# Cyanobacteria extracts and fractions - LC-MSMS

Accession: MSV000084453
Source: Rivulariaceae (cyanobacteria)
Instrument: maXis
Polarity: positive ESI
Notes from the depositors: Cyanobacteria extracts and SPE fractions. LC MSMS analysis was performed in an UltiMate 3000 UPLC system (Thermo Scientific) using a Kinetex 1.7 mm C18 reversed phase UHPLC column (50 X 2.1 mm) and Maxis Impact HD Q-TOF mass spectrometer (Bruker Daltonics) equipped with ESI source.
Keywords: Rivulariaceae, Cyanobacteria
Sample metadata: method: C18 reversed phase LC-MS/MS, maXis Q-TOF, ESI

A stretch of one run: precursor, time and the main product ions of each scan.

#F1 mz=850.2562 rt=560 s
223.0455=206, 284.9966=153, 299.0495=305, 355.0606=999, 356.0612=353, 357.0589=195, 359.0198=291, 371.0926=356, 372.0934=130, 429.0827=240

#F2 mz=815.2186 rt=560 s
149.0197=218, 167.0325=204, 225.0250=193, 239.0780=420, 284.9964=250, 299.0492=645, 355.0603=999, 356.0607=321, 357.0579=208, 359.0195=269

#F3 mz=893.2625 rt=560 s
167.0333=115, 223.0455=144, 239.0775=115, 299.0489=310, 355.0605=999, 356.0619=358, 357.0594=183, 359.0195=310, 371.0923=235, 429.0811=216

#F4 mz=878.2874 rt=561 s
355.0611=188, 359.0473=359, 433.0709=290, 434.0706=102, 467.0967=362, 468.0984=152, 541.1185=999, 542.1198=488, 543.1181=355, 615.1383=113

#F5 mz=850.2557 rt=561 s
223.0456=205, 284.9964=151, 299.0493=306, 355.0605=999, 356.0612=352, 357.0587=193, 359.0194=307, 371.0927=341, 372.0932=125, 429.0825=233

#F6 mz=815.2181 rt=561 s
221.0661=179, 239.0786=396, 281.0368=206, 284.9969=249, 299.0493=566, 300.0505=173, 355.0602=999, 356.0612=354, 357.0585=204, 359.0196=249

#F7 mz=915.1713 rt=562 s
355.0594=52, 356.0624=46, 359.0208=28, 855.2112=999, 856.2120=817, 857.2108=671, 858.2098=355, 859.2085=130, 860.2076=46, 915.1788=766

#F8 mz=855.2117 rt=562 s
223.0458=69, 299.0493=116, 355.0605=283, 356.0612=199, 357.0591=194, 359.0193=91, 360.0197=74, 361.0170=72, 371.0923=84, 855.2109=999

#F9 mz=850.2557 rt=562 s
223.0457=201, 284.9965=154, 299.0490=317, 355.0604=999, 356.0611=333, 357.0589=194, 359.0189=294, 371.0921=331, 372.0930=119, 429.0825=262

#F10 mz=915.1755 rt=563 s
355.0617=32, 356.0612=33, 357.0568=28, 855.2114=704, 856.2131=562, 857.2094=452, 858.2098=229, 859.2075=112, 860.1994=40, 915.1789=999

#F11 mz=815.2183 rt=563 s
149.0198=270, 167.0324=246, 221.0657=223, 225.0260=217, 239.0777=421, 281.0373=233, 299.0483=529, 355.0604=999, 356.0617=350, 359.0195=262

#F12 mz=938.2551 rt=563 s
299.0475=121, 355.0620=291, 429.0804=181, 467.0961=122, 468.1028=141, 541.1180=213, 855.2113=999, 856.2100=544, 857.2126=597, 858.2127=283

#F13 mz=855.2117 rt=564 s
223.0452=93, 284.9960=87, 299.0494=135, 355.0607=286, 356.0610=212, 357.0587=215, 359.0193=106, 371.0921=74, 373.0891=80, 855.2108=999

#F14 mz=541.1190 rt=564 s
149.0206=19, 167.0331=14, 281.0371=15, 283.0340=15, 299.0485=29, 300.0501=20, 301.0484=42, 346.9649=12, 417.0280=13, 541.1190=999

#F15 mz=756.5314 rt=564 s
115.0822=19, 173.1310=24, 185.1130=9, 214.1366=7, 231.1770=6, 243.1605=9, 753.1442=13, 754.0541=7, 754.1401=13, 756.5309=999

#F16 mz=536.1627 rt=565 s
147.0396=134, 149.0196=304, 167.0319=296, 281.0373=397, 299.0489=999, 300.0496=261, 301.0474=150, 344.9673=198, 359.0190=121, 415.0296=179

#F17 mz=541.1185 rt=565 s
149.0197=8, 167.0324=7, 281.0381=7, 283.0359=11, 299.0489=15, 300.0510=12, 301.0472=21, 302.0478=7, 417.0281=8, 541.1186=999

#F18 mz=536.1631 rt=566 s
147.0402=118, 149.0195=294, 167.0321=253, 281.0374=400, 299.0492=999, 300.0500=265, 301.0473=152, 344.9668=180, 359.0193=130, 415.0301=192

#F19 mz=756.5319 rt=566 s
115.0821=18, 117.0608=7, 173.1317=33, 185.1151=10, 214.1356=9, 231.1791=8, 753.1400=22, 754.1419=26, 754.5505=7, 756.5316=999

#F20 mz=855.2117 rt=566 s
284.9961=53, 299.0501=71, 355.0616=186, 356.0603=136, 357.0592=109, 359.0189=74, 360.0184=53, 371.0915=66, 373.0906=52, 855.2111=999

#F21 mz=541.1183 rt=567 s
149.0196=8, 167.0313=10, 281.0361=7, 283.0356=9, 299.0486=15, 300.0486=12, 301.0475=22, 302.0495=6, 417.0280=6, 541.1183=999

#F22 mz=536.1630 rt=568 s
147.0400=134, 149.0194=295, 167.0322=254, 281.0371=350, 299.0492=999, 300.0498=241, 301.0473=110, 344.9673=187, 359.0193=100, 415.0307=175

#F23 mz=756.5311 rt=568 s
115.0823=13, 173.1310=27, 185.1119=11, 214.1373=9, 231.1787=11, 753.1417=6, 756.5309=999

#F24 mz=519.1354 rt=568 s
149.0202=294, 167.0336=303, 281.0371=367, 282.2630=229, 299.0494=999, 300.0512=321, 301.0453=191, 344.9680=196, 359.0169=156, 415.0297=159

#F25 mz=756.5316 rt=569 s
115.0824=15, 173.1311=26, 185.1131=7, 214.1371=6, 231.1790=9, 756.5315=999

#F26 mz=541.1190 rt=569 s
149.0173=25, 151.0188=13, 167.0326=33, 283.0338=27, 299.0488=34, 300.0493=44, 301.0461=55, 302.0481=12, 346.9668=26, 541.1176=999

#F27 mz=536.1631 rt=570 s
147.0409=148, 149.0194=290, 167.0325=217, 239.0766=129, 281.0368=332, 299.0486=999, 300.0505=283, 344.9687=131, 359.0183=156, 415.0303=161

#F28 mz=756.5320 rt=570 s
115.0825=13, 117.0612=6, 173.1306=28, 214.1366=7, 223.0459=7, 231.1792=5, 299.0491=7, 355.0593=14, 371.0919=10, 756.5318=999

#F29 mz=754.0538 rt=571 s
115.0818=439, 173.1319=999, 185.1147=211, 214.1380=250, 231.1799=360, 233.1597=169, 289.2281=176, 429.2823=164, 751.1429=338, 752.1420=221

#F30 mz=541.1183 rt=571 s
149.0205=54, 167.0333=34, 282.2634=22, 283.0290=30, 283.2695=25, 299.0499=44, 300.0501=25, 301.0483=85, 417.0228=27, 541.1180=999

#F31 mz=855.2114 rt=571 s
284.9962=75, 299.0514=112, 355.0594=227, 356.0600=210, 357.0593=201, 359.0205=99, 361.0188=93, 373.0919=70, 853.2040=72, 855.2106=999

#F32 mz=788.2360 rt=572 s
355.0608=487, 356.0617=208, 756.5295=324, 757.0311=252, 785.0553=167, 785.1881=399, 785.5524=999, 786.0532=748, 786.1875=186, 786.5514=364

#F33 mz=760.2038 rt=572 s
223.0456=272, 281.0374=113, 299.0496=253, 355.0603=479, 356.0610=177, 371.0928=149, 756.5314=600, 757.0329=999, 757.5344=486, 758.0364=196

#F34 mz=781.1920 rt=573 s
224.0468=33, 284.9997=44, 299.0475=69, 355.0604=116, 356.0609=83, 357.0590=110, 359.0187=40, 360.0186=38, 361.0211=39, 781.1920=999

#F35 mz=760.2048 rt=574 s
223.0459=567, 281.0378=225, 284.9960=218, 299.0495=637, 355.0606=999, 356.0613=381, 371.0929=366, 756.5316=289, 757.0331=481, 757.5359=255

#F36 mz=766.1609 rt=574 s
223.0455=52, 225.0408=34, 299.0506=46, 300.0503=35, 301.0474=44, 355.0598=54, 356.0614=48, 357.0589=77, 358.0595=42, 766.1604=999

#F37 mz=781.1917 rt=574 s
223.0487=45, 299.0503=53, 300.0500=35, 301.0444=33, 355.0617=63, 356.0594=72, 357.0596=82, 359.0200=30, 361.0149=45, 781.1906=999

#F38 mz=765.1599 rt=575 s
223.0457=78, 224.0464=33, 299.0504=74, 300.0503=43, 301.0473=49, 355.0606=97, 356.0606=74, 357.0591=108, 373.0903=39, 765.1595=999

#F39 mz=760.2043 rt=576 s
223.0459=539, 225.0259=204, 281.0373=215, 284.9963=213, 299.0496=579, 355.0606=999, 356.0616=369, 357.0590=204, 371.0927=341, 429.0826=189

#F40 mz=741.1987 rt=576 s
149.0198=299, 167.0322=245, 225.0249=242, 239.0779=285, 281.0379=389, 299.0495=999, 300.0502=282, 355.0609=274, 359.0191=531, 415.0299=273

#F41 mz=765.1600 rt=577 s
223.0450=60, 224.0472=26, 225.0290=29, 299.0499=57, 300.0515=29, 301.0478=44, 355.0602=74, 356.0604=53, 357.0586=91, 765.1598=999

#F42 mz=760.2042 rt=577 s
223.0456=569, 225.0257=241, 281.0377=211, 284.9965=268, 299.0490=700, 300.0492=213, 355.0601=999, 356.0608=387, 357.0592=234, 371.0919=293

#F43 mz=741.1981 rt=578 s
149.0195=308, 167.0322=283, 225.0251=217, 239.0786=289, 281.0374=371, 299.0489=999, 300.0496=279, 355.0601=210, 359.0196=517, 415.0296=280

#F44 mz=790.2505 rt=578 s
223.0456=193, 237.0624=791, 281.0374=193, 284.9966=209, 299.0493=474, 355.0605=999, 356.0611=351, 359.0192=437, 371.0925=302, 429.0819=269

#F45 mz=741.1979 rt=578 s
149.0197=312, 167.0320=263, 225.0254=216, 239.0786=264, 281.0370=376, 299.0489=999, 300.0500=277, 355.0600=219, 359.0190=530, 415.0295=286

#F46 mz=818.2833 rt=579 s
237.0620=999, 238.0634=391, 239.0727=284, 299.0474=481, 311.0878=276, 355.0604=293, 373.0635=336, 467.0979=242, 541.1180=405, 542.1186=188

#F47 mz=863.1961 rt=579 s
299.0405=217, 373.0640=430, 467.0977=245, 541.1189=494, 542.1201=228, 543.1187=156, 795.2079=999, 796.2079=811, 797.2064=608, 798.2062=283

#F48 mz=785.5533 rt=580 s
173.1315=26, 223.0452=25, 237.0624=95, 299.0493=58, 355.0601=174, 359.0184=61, 371.0918=77, 429.0819=57, 445.1129=25, 785.5531=999

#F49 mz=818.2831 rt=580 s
237.0622=254, 299.0459=462, 355.0605=338, 373.0647=369, 467.0973=204, 541.1199=296, 785.5536=999, 786.0540=946, 786.5575=383, 787.0525=220

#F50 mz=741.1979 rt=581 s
149.0197=300, 239.0777=353, 281.0371=468, 299.0485=999, 300.0501=353, 341.0075=276, 355.0593=339, 359.0193=576, 360.0175=274, 415.0303=329

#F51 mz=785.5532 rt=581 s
115.0817=14, 173.1306=30, 223.0462=12, 237.0618=31, 299.0485=29, 355.0603=78, 359.0203=27, 371.0921=36, 429.0815=24, 785.5527=999

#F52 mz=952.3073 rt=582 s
355.0605=138, 433.0695=381, 434.0714=116, 467.0981=264, 468.0991=111, 507.0909=150, 541.1182=999, 542.1188=457, 543.1179=328, 615.1396=222

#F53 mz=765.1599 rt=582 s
223.0457=42, 224.0490=20, 299.0502=70, 300.0477=27, 355.0573=43, 356.0628=31, 357.0536=49, 358.0589=31, 361.0200=23, 765.1603=999

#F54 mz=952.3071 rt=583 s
355.0612=180, 433.0695=409, 434.0697=166, 467.0971=285, 468.0980=124, 507.0904=149, 541.1180=999, 542.1196=476, 543.1169=320, 615.1400=213

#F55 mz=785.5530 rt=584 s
173.1303=15, 237.0615=21, 299.0487=22, 355.0611=46, 359.0183=19, 371.0925=15, 429.0843=23, 782.1861=16, 783.1865=22, 785.5529=999

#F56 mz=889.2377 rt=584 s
225.0245=300, 239.0779=581, 299.0487=551, 341.0077=274, 355.0602=999, 356.0606=340, 359.0193=808, 360.0193=257, 429.0814=660, 430.0830=281

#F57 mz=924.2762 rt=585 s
223.0457=165, 299.0497=285, 355.0607=999, 356.0614=341, 357.0589=195, 359.0197=320, 371.0928=458, 372.0935=161, 429.0827=347, 430.0842=147

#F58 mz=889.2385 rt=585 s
225.0252=331, 239.0784=555, 299.0490=563, 341.0081=294, 355.0606=999, 356.0615=333, 359.0195=817, 360.0202=256, 429.0826=642, 430.0838=257

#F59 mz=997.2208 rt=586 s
433.0700=556, 467.0986=277, 541.1188=999, 542.1188=500, 543.1176=330, 615.1407=264, 929.2319=751, 930.2332=700, 931.2296=599, 932.2310=293

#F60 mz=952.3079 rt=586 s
355.0605=208, 359.0216=106, 433.0699=367, 434.0704=139, 467.0975=318, 507.0911=148, 541.1188=999, 542.1197=429, 543.1175=320, 615.1396=199

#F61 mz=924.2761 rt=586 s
223.0456=170, 299.0496=270, 355.0606=999, 356.0616=337, 357.0589=186, 359.0196=316, 371.0926=450, 372.0935=167, 429.0827=355, 430.0833=152

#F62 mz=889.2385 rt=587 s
221.0665=295, 225.0244=331, 239.0784=618, 299.0487=537, 341.0086=250, 355.0605=999, 356.0614=314, 359.0197=785, 360.0198=243, 429.0830=584

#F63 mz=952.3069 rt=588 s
433.0688=391, 467.0966=299, 468.0969=122, 507.0898=132, 541.1188=999, 542.1179=472, 543.1167=327, 544.1167=120, 615.1401=225, 616.1408=127

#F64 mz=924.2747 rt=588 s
223.0455=180, 299.0494=291, 355.0600=999, 356.0612=350, 357.0590=205, 359.0193=335, 371.0923=431, 372.0933=159, 429.0822=352, 430.0832=150

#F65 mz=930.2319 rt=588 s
299.0489=156, 355.0598=464, 356.0612=331, 357.0582=449, 358.0575=162, 359.0194=158, 371.0931=158, 373.0907=178, 431.0795=166, 930.2307=999

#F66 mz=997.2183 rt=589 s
433.0692=450, 467.0966=281, 541.1183=999, 542.1192=508, 543.1176=345, 615.1408=216, 929.2321=717, 930.2322=678, 931.2322=553, 932.2277=285

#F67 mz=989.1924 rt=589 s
355.0608=52, 357.0580=43, 855.2132=45, 929.2298=798, 930.2321=755, 931.2300=600, 932.2307=365, 933.2282=202, 934.2284=57, 989.1990=999

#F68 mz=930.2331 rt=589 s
299.0501=155, 355.0595=471, 356.0611=316, 357.0585=392, 358.0582=142, 359.0191=159, 371.0918=149, 373.0915=154, 431.0808=174, 930.2327=999

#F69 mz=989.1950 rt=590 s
355.0586=50, 855.2052=60, 856.2090=66, 929.2314=999, 930.2315=856, 931.2302=662, 932.2274=433, 933.2241=194, 934.2251=90, 989.1965=796

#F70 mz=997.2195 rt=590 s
433.0695=428, 467.0970=246, 541.1176=999, 542.1194=449, 543.1174=315, 615.1401=220, 929.2298=710, 930.2329=715, 931.2322=531, 932.2273=305

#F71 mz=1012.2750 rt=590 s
299.0475=227, 355.0604=345, 356.0623=208, 429.0851=239, 541.1166=346, 929.2320=999, 930.2314=784, 931.2272=792, 932.2280=431, 1009.2263=375

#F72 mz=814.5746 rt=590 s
115.0813=19, 173.1301=30, 185.1138=24, 214.1357=12, 231.1769=19, 239.0784=38, 299.0497=14, 355.0585=25, 811.2248=21, 814.5746=999

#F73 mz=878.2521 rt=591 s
355.0607=571, 356.0605=293, 359.0463=237, 433.0697=323, 467.0967=468, 519.0983=270, 541.1189=999, 542.1207=486, 543.1196=306, 878.2437=303

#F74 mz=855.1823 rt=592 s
284.9972=47, 299.0492=78, 355.0612=140, 356.0603=104, 357.0584=111, 359.0195=43, 371.0927=71, 373.0910=44, 521.0990=50, 855.1785=999

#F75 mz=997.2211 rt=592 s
134.9943=390, 433.0685=532, 541.1183=999, 542.1193=460, 863.1069=720, 864.1058=427, 865.1030=392, 929.2319=756, 930.2319=722, 931.2286=608

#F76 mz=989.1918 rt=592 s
855.2115=179, 856.2112=148, 857.2057=70, 929.2330=912, 930.2311=702, 931.2268=733, 932.2266=409, 933.2181=266, 934.1921=90, 989.1987=999

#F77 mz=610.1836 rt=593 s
149.0197=154, 167.0320=166, 221.0665=204, 239.0778=375, 281.0370=135, 284.9960=330, 299.0493=380, 355.0605=999, 356.0612=371, 357.0581=210

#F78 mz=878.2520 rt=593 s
355.0601=326, 356.0624=191, 359.0465=367, 433.0659=200, 467.0975=517, 468.0993=170, 541.1181=999, 542.1240=379, 543.1207=267, 809.2214=187

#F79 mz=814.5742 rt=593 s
115.0817=20, 149.0211=8, 173.1298=30, 221.0626=7, 239.0788=13, 299.0517=9, 355.0614=18, 811.2297=8, 812.2253=7, 814.5742=999

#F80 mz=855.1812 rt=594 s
284.9920=312, 299.0479=394, 300.0497=462, 355.0613=999, 356.0617=727, 357.0607=948, 358.0582=315, 359.0204=568, 360.0206=300, 361.0197=339

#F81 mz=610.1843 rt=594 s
149.0194=165, 221.0661=226, 239.0783=376, 266.9845=140, 281.0377=151, 284.9962=382, 299.0490=370, 355.0604=999, 356.0609=355, 357.0582=181

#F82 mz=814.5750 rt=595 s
115.0819=17, 117.0610=13, 173.1306=30, 214.1351=15, 231.1766=14, 239.0800=13, 355.0595=9, 534.9781=7, 812.0942=9, 814.5750=999

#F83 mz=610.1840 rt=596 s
149.0196=171, 167.0321=152, 221.0663=225, 239.0782=390, 281.0374=157, 284.9964=397, 299.0492=391, 355.0604=999, 356.0612=348, 357.0583=186

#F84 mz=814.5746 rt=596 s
115.0819=25, 116.0848=6, 117.0611=7, 173.1306=48, 185.1117=8, 214.1417=7, 231.1744=7, 355.0628=11, 429.0770=9, 814.5743=999

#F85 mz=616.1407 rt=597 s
239.0784=181, 240.0794=161, 286.9949=197, 301.0475=205, 355.0604=189, 356.0604=338, 357.0584=525, 358.0587=524, 359.0567=193, 616.1397=999

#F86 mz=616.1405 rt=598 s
239.0779=211, 241.0767=160, 286.9944=213, 301.0471=203, 355.0614=175, 356.0609=362, 357.0585=620, 358.0591=491, 359.0561=181, 616.1401=999

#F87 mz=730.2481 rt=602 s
237.0625=999, 238.0630=210, 239.0600=101, 311.0862=63

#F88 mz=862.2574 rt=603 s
237.0632=381, 299.0504=477, 355.0601=999, 356.0606=228, 371.0916=539, 372.0916=221, 429.0818=272, 736.1966=195, 859.2056=318, 862.2539=235

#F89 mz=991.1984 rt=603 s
855.2134=59, 856.2121=37, 857.2097=32, 929.2391=37, 930.2299=25, 931.2266=40, 932.2228=24, 989.1995=999, 991.1992=752

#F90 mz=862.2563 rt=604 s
223.0464=180, 237.0621=328, 299.0498=378, 355.0608=999, 356.0609=348, 357.0572=160, 359.0198=285, 371.0929=394, 372.0922=185, 429.0821=266

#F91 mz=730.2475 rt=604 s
181.0504=20, 223.0464=20, 237.0626=999, 238.0634=198, 239.0612=109, 311.0877=52, 685.4372=41, 686.4406=120, 687.4453=37

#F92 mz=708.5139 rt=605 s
439.1988=165, 495.2633=920, 496.2647=269, 551.3275=959, 552.3304=339, 607.3907=999, 608.3943=368, 609.3948=102, 663.4545=712, 664.4595=348

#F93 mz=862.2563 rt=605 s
223.0458=145, 237.0623=504, 284.9967=151, 299.0496=351, 355.0607=999, 356.0607=269, 357.0582=142, 359.0187=319, 371.0925=350, 429.0818=253

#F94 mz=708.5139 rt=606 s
439.1977=129, 495.2636=834, 496.2674=266, 551.3269=949, 552.3306=373, 607.3911=999, 608.3946=420, 663.4548=774, 664.4579=420, 665.4607=104

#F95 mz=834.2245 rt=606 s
223.0457=322, 284.9966=157, 299.0495=417, 355.0604=999, 356.0610=357, 357.0590=201, 359.0195=209, 371.0922=379, 372.0934=148, 429.0826=186

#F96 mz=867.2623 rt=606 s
237.0625=582, 238.0633=146, 284.9965=157, 299.0493=345, 355.0604=999, 356.0612=404, 357.0590=247, 359.0192=303, 371.0922=330, 429.0827=250

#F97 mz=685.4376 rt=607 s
685.4374=999

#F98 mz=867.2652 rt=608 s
237.0624=579, 238.0633=144, 284.9961=161, 299.0490=345, 355.0604=999, 356.0610=374, 357.0587=246, 359.0197=296, 371.0923=309, 429.0825=229

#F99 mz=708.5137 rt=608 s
439.1980=171, 495.2624=908, 496.2666=299, 551.3264=999, 552.3308=393, 607.3901=990, 608.3947=399, 663.4546=638, 664.4576=312, 665.4612=86

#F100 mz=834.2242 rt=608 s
223.0457=329, 281.0374=144, 284.9962=179, 299.0490=410, 355.0605=999, 356.0609=362, 357.0589=187, 359.0198=203, 371.0925=382, 429.0822=195

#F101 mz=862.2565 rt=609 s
223.0455=141, 237.0625=545, 284.9962=163, 299.0496=330, 355.0605=999, 356.0614=304, 357.0590=137, 359.0193=316, 371.0924=323, 429.0826=235

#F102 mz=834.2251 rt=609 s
223.0459=355, 284.9963=170, 299.0493=445, 355.0601=999, 356.0615=360, 357.0587=205, 359.0198=223, 371.0927=383, 372.0935=149, 429.0821=190

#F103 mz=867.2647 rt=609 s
237.0623=611, 238.0631=151, 284.9962=143, 299.0492=342, 355.0604=999, 356.0609=387, 357.0590=241, 359.0189=306, 371.0923=312, 429.0826=241

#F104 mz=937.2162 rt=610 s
373.0642=408, 447.0852=221, 541.1188=433, 542.1187=245, 543.1177=136, 869.2269=999, 870.2273=787, 871.2268=619, 872.2261=316, 873.2244=121

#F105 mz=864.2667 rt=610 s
223.0455=140, 237.0623=612, 284.9961=161, 299.0492=346, 355.0603=999, 356.0611=346, 357.0588=187, 359.0191=321, 371.0919=338, 429.0822=245

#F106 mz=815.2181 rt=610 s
221.0659=195, 225.0253=194, 239.0780=403, 281.0376=199, 284.9962=238, 299.0494=615, 355.0602=999, 356.0611=355, 357.0583=187, 359.0185=247

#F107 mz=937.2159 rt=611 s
373.0638=479, 374.0648=121, 447.0862=220, 541.1181=459, 542.1198=234, 543.1167=123, 869.2259=999, 870.2280=842, 871.2261=682, 872.2270=318

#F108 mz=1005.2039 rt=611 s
355.0599=60, 356.0626=50, 357.0587=53, 431.0804=42, 869.2271=999, 870.2292=756, 871.2258=637, 872.2263=290, 873.2277=125, 1003.2477=142

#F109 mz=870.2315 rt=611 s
237.0624=796, 238.0638=380, 239.0616=356, 299.0488=455, 355.0602=899, 356.0605=758, 357.0584=999, 358.0592=381, 361.0175=330, 870.2300=620

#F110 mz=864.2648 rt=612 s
223.0453=147, 237.0621=561, 284.9962=184, 299.0495=427, 355.0600=999, 356.0610=348, 357.0591=198, 359.0192=307, 371.0924=287, 429.0819=223

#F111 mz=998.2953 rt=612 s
299.0492=300, 355.0602=999, 356.0607=340, 357.0584=173, 359.0189=317, 371.0918=527, 372.0927=184, 429.0824=387, 430.0829=160, 445.1147=194

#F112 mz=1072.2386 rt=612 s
467.0974=245, 507.0908=356, 541.1177=999, 542.1190=494, 543.1170=299, 615.1398=287, 1003.2497=752, 1004.2505=599, 1005.2499=589, 1006.2485=328

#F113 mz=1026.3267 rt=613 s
467.0984=235, 507.0913=217, 541.1165=999, 542.1188=476, 543.1186=300, 615.1395=282, 616.1387=156, 1022.2234=151, 1023.2238=315, 1024.2244=241

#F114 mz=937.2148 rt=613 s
373.0616=350, 375.0580=135, 447.0887=351, 541.1196=360, 542.1179=156, 543.1174=235, 869.2304=999, 870.2273=891, 871.2264=747, 872.2269=374

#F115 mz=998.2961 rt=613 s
223.0458=142, 299.0494=307, 355.0605=999, 356.0615=331, 357.0588=186, 359.0191=342, 371.0922=459, 372.0933=157, 429.0825=348, 445.1139=157

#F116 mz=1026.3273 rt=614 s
355.0603=171, 467.0972=294, 507.0915=289, 541.1182=999, 542.1187=479, 543.1167=365, 615.1406=292, 616.1414=179, 1023.2245=186, 1024.2239=148

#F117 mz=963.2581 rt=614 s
221.0656=296, 225.0250=375, 239.0783=608, 281.0373=308, 299.0486=999, 300.0502=268, 355.0602=784, 359.0200=653, 415.0298=292, 429.0822=500

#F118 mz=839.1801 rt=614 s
223.0457=51, 225.0293=34, 284.9979=37, 299.0490=75, 300.0492=48, 355.0607=111, 356.0622=94, 357.0592=80, 373.0832=37, 839.1794=999
